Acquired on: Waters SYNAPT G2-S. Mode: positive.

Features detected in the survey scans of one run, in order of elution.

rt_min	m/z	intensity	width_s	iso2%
5.66	296.916	5.1e2	11	-
5.66	286.930	3.6e2	21	-
5.66	286.959	3.3e2	4	-
5.66	515.837	3.1e2	13	-
5.66	516.872	2.9e2	18	-
5.66	318.893	2.8e2	14	-
5.66	328.943	1.9e2	8	-
5.67	361.888	5.5e2	14	-
5.67	255.927	4.0e2	8	-
5.67	283.887	3.9e2	28	-
5.67	344.908	3.8e2	5	-
5.67	126.972	3.5e2	21	-
5.67	330.929	3.4e2	17	-
5.67	389.865	3.2e2	8	-
5.67	187.990	2.9e2	7	-
5.67	142.966	2.4e2	20	-
5.67	412.867	2.4e2	10	-
5.67	400.889	2.2e2	10	-
5.67	190.933	1.9e2	10	-
5.69	252.946	6.0e2	12	-
5.69	354.869	4.6e2	6	-
5.69	273.167	4.4e2	28	-
5.69	322.882	3.8e2	11	-
5.69	401.918	2.8e2	17	-
5.69	286.892	2.7e2	8	-
5.69	467.245	2.7e2	22	-
5.69	265.974	2.1e2	5	-
5.69	134.039	1.9e2	6	-
5.71	272.931	6.0e2	13	-
5.71	406.904	3.6e2	7	-
5.71	314.926	3.6e2	35	-
5.71	356.941	3.2e2	7	-
5.71	283.929	3.0e2	9	-
5.71	339.889	2.7e2	40	-
5.71	163.995	2.6e2	13	-
5.71	225.016	2.4e2	6	-
5.71	380.951	1.5e2	8	-
5.72	294.909	6.0e2	8	-
5.72	324.897	5.4e2	47	-
5.72	276.923	4.3e2	4	-
5.72	328.879	4.2e2	7	-
5.72	182.990	4.0e2	11	-
5.72	234.951	3.7e2	18	-
5.72	302.937	2.7e2	9	-
5.72	114.013	2.4e2	7	-
5.72	406.836	2.3e2	19	-
5.72	240.929	2.3e2	17	-
5.72	344.939	2.3e2	16	-
5.72	402.912	2.2e2	14	-
5.72	525.843	1.9e2	9	-
5.72	535.836	1.8e2	7	-
5.72	536.849	1.6e2	12	-
5.74	212.965	4.9e2	8	-
5.74	214.916	3.6e2	16	-
5.74	366.876	3.3e2	29	-
5.74	292.075	3.3e2	8	-
5.74	380.900	3.1e2	16	-
5.74	480.852	2.9e2	7	-
5.74	432.871	2.9e2	17	-
5.74	270.918	2.3e2	7	-
5.74	150.112	2.3e2	28	-
5.74	265.930	1.6e2	9	-
5.77	178.971	5.4e2	19	-
5.77	281.968	3.3e2	17	-
5.77	278.921	2.7e2	9	-
5.77	174.128	1.9e2	13	-
5.79	635.777	4.1e2	21	-
5.79	104.071	4.0e2	37	-
5.79	272.946	3.6e2	10	-
5.79	268.962	3.5e2	14	-
5.79	280.096	3.0e2	24	-
5.79	220.939	2.9e2	7	-
5.79	416.901	2.7e2	21	-
5.79	499.832	2.7e2	43	-
5.79	171.120	2.5e2	8	-
5.79	191.991	2.4e2	7	-
5.79	286.914	2.2e2	9	-
5.79	178.960	2.1e2	20	-
5.80	301.922	5.8e2	22	-
5.80	577.362	4.6e2	4	-
5.80	302.922	3.8e2	28	-
5.80	360.861	3.1e2	27	-
5.80	578.817	3.1e2	16	-
5.80	401.913	2.8e2	7	-
5.80	460.875	2.7e2	16	-
5.80	499.837	2.4e2	13	-
5.80	406.870	2.4e2	9	-
5.80	235.979	2.2e2	11	-
5.80	254.097	2.1e2	19	-
5.82	229.141	5.3e2	42	-
5.82	366.889	4.5e2	9	-
5.82	304.917	3.9e2	10	-
5.82	372.907	3.0e2	24	-
5.82	283.897	2.9e2	21	-
5.82	380.919	2.7e2	7	-
5.82	414.863	2.7e2	10	-
5.82	464.841	2.2e2	4	-
5.82	175.969	2.2e2	8	-
5.84	250.912	4.7e2	36	-
5.84	328.926	4.4e2	28	-
5.84	272.887	3.4e2	17	-
5.84	176.982	3.2e2	18	-
5.84	200.973	2.6e2	8	-
5.86	378.921	3.9e2	32	-
5.86	256.941	2.7e2	40	-
5.86	405.895	2.2e2	16	-
5.86	362.876	2.1e2	15	-
5.87	268.065	4.3e2	28	-
5.87	227.925	4.1e2	16	-
5.87	354.899	2.9e2	6	-
5.87	104.018	2.9e2	29	-
5.87	302.932	2.7e2	10	-
5.87	339.933	2.5e2	22	-
5.87	202.961	2.5e2	26	-
5.87	332.928	1.5e2	10	-
5.89	346.904	4.6e2	35	-
5.89	239.068	4.4e2	23	-
5.89	388.912	4.1e2	19	-
5.89	374.881	3.0e2	16	-
5.89	364.878	2.8e2	11	-
5.89	504.876	2.7e2	8	-
5.89	374.903	2.7e2	7	-
5.89	396.884	2.7e2	11	-
5.89	220.934	2.4e2	24	-
5.89	317.045	1.8e2	6	-
5.91	414.845	4.5e2	30	-
5.91	384.935	4.0e2	16	-
5.91	398.908	3.7e2	6	-
5.91	234.943	3.5e2	6	-
5.91	228.933	2.7e2	21	-
5.91	346.939	2.5e2	11	-
5.91	105.004	2.1e2	12	-
5.91	265.973	2.1e2	10	-
5.92	393.878	4.4e2	5	-
5.92	352.909	3.6e2	19	-
5.92	404.870	3.3e2	11	-
5.92	320.925	3.1e2	15	-
5.92	440.885	2.8e2	6	-
5.92	218.928	2.2e2	10	-
5.92	331.209	2.1e2	13	-
5.92	396.915	2.0e2	13	-
5.94	576.812	4.1e2	19	-
5.94	338.889	3.9e2	13	-
5.94	283.929	3.9e2	12	-
5.94	264.929	3.4e2	9	-
5.96	361.891	3.3e2	18	-
5.96	202.941	3.0e2	20	-
5.96	324.880	2.6e2	14	-
5.96	455.860	2.4e2	13	-
5.96	294.927	2.0e2	14	-
5.96	149.074	1.8e2	9	-
5.98	276.200	3.8e2	5	-
5.98	516.846	3.5e2	14	-
5.98	330.932	3.0e2	20	-
5.98	269.058	2.8e2	7	-
5.98	230.890	2.4e2	22	-
5.98	546.851	2.2e2	14	-
5.98	326.882	2.1e2	5	-
5.98	235.982	1.9e2	8	-
5.98	432.865	1.9e2	7	-
5.99	246.946	3.3e2	5	-
5.99	162.950	3.0e2	21	-
5.99	406.839	2.9e2	10	-
5.99	255.221	2.8e2	8	-
5.99	214.924	2.6e2	19	-
5.99	434.846	2.3e2	22	-
5.99	286.917	2.2e2	9	-
5.99	213.166	1.8e2	5	-
6.01	344.903	5.9e2	20	-
6.01	208.991	3.6e2	29	-
6.01	428.902	3.1e2	12	-
6.01	279.907	2.8e2	23	-
6.01	296.060	2.0e2	6	-
6.01	514.819	2.0e2	6	-
6.01	540.847	1.8e2	10	-
6.03	400.906	5.0e2	8	-
6.03	454.851	3.6e2	5	-
6.03	138.976	2.5e2	19	-
6.03	243.952	2.3e2	5	-
6.03	383.029	1.7e2	9	-
6.04	342.894	4.4e2	29	-
6.04	170.096	3.1e2	34	-
6.04	204.924	3.0e2	5	-
6.04	342.907	2.7e2	12	-
6.04	508.865	2.6e2	25	-
6.04	281.969	2.6e2	9	-
6.04	379.192	2.3e2	19	-
6.04	500.850	2.3e2	8	-
6.06	458.875	5.6e2	43	-
6.06	268.910	5.4e2	25	-
6.06	171.993	4.3e2	64	-
6.06	512.814	3.2e2	23	-
6.06	552.795	3.0e2	16	-
6.06	329.921	2.8e2	16	-
6.06	390.944	2.6e2	12	-
6.06	368.883	2.3e2	11	-
6.06	141.983	2.1e2	14	-
6.06	112.956	1.7e2	10	-
6.08	353.851	3.5e2	10	-
6.11	372.885	3.5e2	43	-
6.11	258.968	3.4e2	13	-
6.11	410.860	3.2e2	19	-
6.11	489.267	3.0e2	15	-
6.11	272.886	2.8e2	13	-
6.11	318.865	2.8e2	13	-
6.11	420.870	2.7e2	22	-
6.11	198.942	2.7e2	9	-
6.11	329.882	2.6e2	8	-
6.11	126.972	2.6e2	15	-
6.11	470.857	2.5e2	7	-
6.11	432.872	2.5e2	7	-
6.11	400.898	2.4e2	10	-
6.11	276.233	2.0e2	7	-
6.11	412.871	2.0e2	19	-
6.11	356.941	1.8e2	19	-
6.11	636.773	1.6e2	11	-
6.12	247.943	6.0e2	37	-
6.12	430.890	3.7e2	14	-
6.12	350.886	3.5e2	8	-
6.12	438.876	3.4e2	9	-
6.12	452.844	3.3e2	14	-
6.12	406.905	3.3e2	19	-
6.12	533.295	3.2e2	13	-
6.12	379.898	3.0e2	31	-
6.12	374.899	2.4e2	9	-
6.12	413.872	2.4e2	12	-
6.12	212.920	2.1e2	11	-
6.12	361.903	2.1e2	8	-
6.12	428.863	2.1e2	8	-
6.12	339.888	2.0e2	7	-
6.12	390.895	1.9e2	9	-
6.12	150.113	1.7e2	10	-
6.14	328.888	5.0e2	54	-
6.14	384.931	4.9e2	44	-
6.14	284.893	4.5e2	43	-
6.14	306.899	4.2e2	9	-
6.14	366.884	4.1e2	26	-
6.14	538.860	3.5e2	13	-
6.14	354.894	3.3e2	12	-
6.14	577.811	3.1e2	6	-
6.14	506.317	3.0e2	27	-
6.14	500.841	2.8e2	8	-
6.14	215.126	2.5e2	10	-
6.14	174.129	2.0e2	12	-
6.14	356.871	1.9e2	10	-
6.16	252.945	5.4e2	20	-
6.16	305.904	4.7e2	19	-
6.16	462.841	4.4e2	38	-
6.16	256.917	3.2e2	6	-
6.16	322.890	3.1e2	8	-
6.16	195.913	3.1e2	41	-
6.16	302.933	2.9e2	8	-
6.16	120.954	2.6e2	26	-
6.16	396.880	2.1e2	9	-
6.18	236.977	5.9e2	37	-
6.18	234.912	5.5e2	44	-
6.18	572.365	5.4e2	11	-
6.18	255.933	3.9e2	5	-
6.18	395.878	3.4e2	35	-
6.18	137.964	3.3e2	80	-
6.18	328.876	3.1e2	13	-
6.18	528.338	2.7e2	9	-
6.18	478.879	2.4e2	14	-
6.18	405.895	2.2e2	11	-
6.18	278.919	2.1e2	13	-
6.18	256.113	1.9e2	8	-
6.19	364.869	4.2e2	12	-
6.19	380.902	4.0e2	11	-
6.19	240.927	3.8e2	22	-
6.19	398.911	3.0e2	33	-
6.19	467.247	2.7e2	12	-
6.19	270.921	2.5e2	13	-
6.19	822.398	2.4e2	5	-
6.19	480.859	2.1e2	6	-
6.21	274.932	5.2e2	12	-
6.21	422.886	4.2e2	12	-
6.21	146.031	4.1e2	13	-
6.21	367.885	3.9e2	13	-
6.21	416.857	3.5e2	12	-
6.21	286.931	3.0e2	15	-
6.21	456.874	2.7e2	13	-
6.21	490.851	2.7e2	27	-
6.21	357.211	2.7e2	9	-
6.23	296.956	5.7e2	12	-
6.23	410.895	3.8e2	16	-
6.23	514.877	3.5e2	71	-
6.23	378.899	3.3e2	5	-
6.23	330.926	2.9e2	6	-
6.23	322.920	2.8e2	19	-
6.23	210.978	2.0e2	10	-
6.24	344.899	5.2e2	40	-
6.24	354.872	4.0e2	12	-
6.24	355.926	4.0e2	34	-
6.24	515.844	3.8e2	17	-
6.24	348.934	3.3e2	45	-
6.24	577.318	3.2e2	9	-
6.24	172.019	3.1e2	35	-
6.24	206.954	3.0e2	32	-
6.24	172.978	2.9e2	6	-
6.24	416.903	2.5e2	19	-
6.24	319.934	2.1e2	8	-
6.24	202.941	1.9e2	10	-
6.24	206.007	1.8e2	9	-
6.24	340.880	1.6e2	7	-
6.26	246.946	4.9e2	9	-
6.26	366.875	4.6e2	20	-
6.26	621.347	4.4e2	7	-
6.26	199.180	4.1e2	23	-
6.26	272.931	3.8e2	9	-
6.26	322.910	3.8e2	32	-
6.26	354.857	3.6e2	49	-
6.26	238.983	3.6e2	25	-
6.26	866.424	3.5e2	5	-
6.26	318.896	2.9e2	32	-
6.26	141.984	2.8e2	12	-
6.26	318.914	2.6e2	22	-
6.26	270.917	2.4e2	8	-
6.26	390.943	2.4e2	20	-
6.26	402.896	2.3e2	17	-
6.26	214.928	2.2e2	15	-
6.26	379.903	1.9e2	11	-
6.26	104.958	1.7e2	10	-
6.26	131.930	1.6e2	6	-
6.28	364.874	5.3e2	7	-
6.28	394.887	5.0e2	32	-
6.28	367.884	4.4e2	15	-
6.28	296.917	4.0e2	36	-
6.28	118.981	3.0e2	18	-
6.28	111.010	2.6e2	8	-
6.28	512.824	2.4e2	7	-
6.28	286.959	2.3e2	15	-
6.28	148.018	2.0e2	9	-
6.30	406.917	5.5e2	20	-
6.30	404.869	3.2e2	35	-
6.30	178.960	2.9e2	8	-
6.30	388.911	2.8e2	12	-
6.30	282.980	2.6e2	20	-
6.30	230.890	2.4e2	5	-
6.30	460.869	2.2e2	19	-
6.31	384.935	5.3e2	5	-
6.31	268.961	4.5e2	17	-
6.31	406.909	4.3e2	11	-
6.31	510.856	3.4e2	50	-
6.31	414.848	3.4e2	11	-
6.31	401.917	3.1e2	25	-
6.31	256.964	3.1e2	6	-
6.31	354.890	2.7e2	10	-
6.31	279.909	2.7e2	8	-
6.31	344.939	2.6e2	29	-
6.31	540.851	2.0e2	8	-
6.33	378.901	4.5e2	19	-
6.33	317.935	3.1e2	46	-
6.33	665.373	3.1e2	6	-
6.33	252.951	3.0e2	8	-
6.33	208.969	2.9e2	28	-
6.33	167.977	2.3e2	9	-
6.33	445.264	2.2e2	8	-
6.33	126.972	1.8e2	7	-
6.33	281.984	1.8e2	5	-
6.35	208.913	3.5e2	19	-
6.35	447.864	3.3e2	33	-
6.35	219.925	3.0e2	26	-
6.35	159.059	2.8e2	26	-
6.36	360.912	4.8e2	14	-
6.36	177.009	4.0e2	47	-
6.36	552.792	3.9e2	16	-
6.36	252.957	3.2e2	13	-
6.36	484.820	3.0e2	10	-
6.36	112.006	2.4e2	5	-
6.36	272.886	1.9e2	7	-
6.36	257.931	1.4e2	11	-
6.38	296.955	5.8e2	25	-
6.38	237.935	2.9e2	47	-
6.38	320.928	2.8e2	16	-
6.38	480.855	1.9e2	9	-
6.40	276.199	4.6e2	14	-
6.40	252.942	4.6e2	8	-
6.42	117.980	5.6e2	47	-
6.42	268.911	4.4e2	30	-
6.42	361.888	4.4e2	25	-
6.42	120.953	2.6e2	29	-
6.42	214.930	2.2e2	16	-
6.42	411.929	2.2e2	11	-
6.44	354.873	5.2e2	28	-
6.44	314.902	4.6e2	18	-
6.44	266.884	4.2e2	35	-
6.44	311.882	3.1e2	13	-
6.44	454.897	3.1e2	43	-
6.44	470.859	2.9e2	15	-
6.44	251.912	2.8e2	12	-
6.44	432.868	2.3e2	10	-
6.44	612.766	1.8e2	8	-
6.44	362.885	1.6e2	6	-
6.46	218.157	5.5e2	14	-
6.46	350.881	5.1e2	29	-
6.46	329.927	3.9e2	31	-
6.46	178.972	3.8e2	38	-
6.46	372.911	2.6e2	8	-
6.46	489.288	2.4e2	13	-
6.46	318.903	2.2e2	8	-
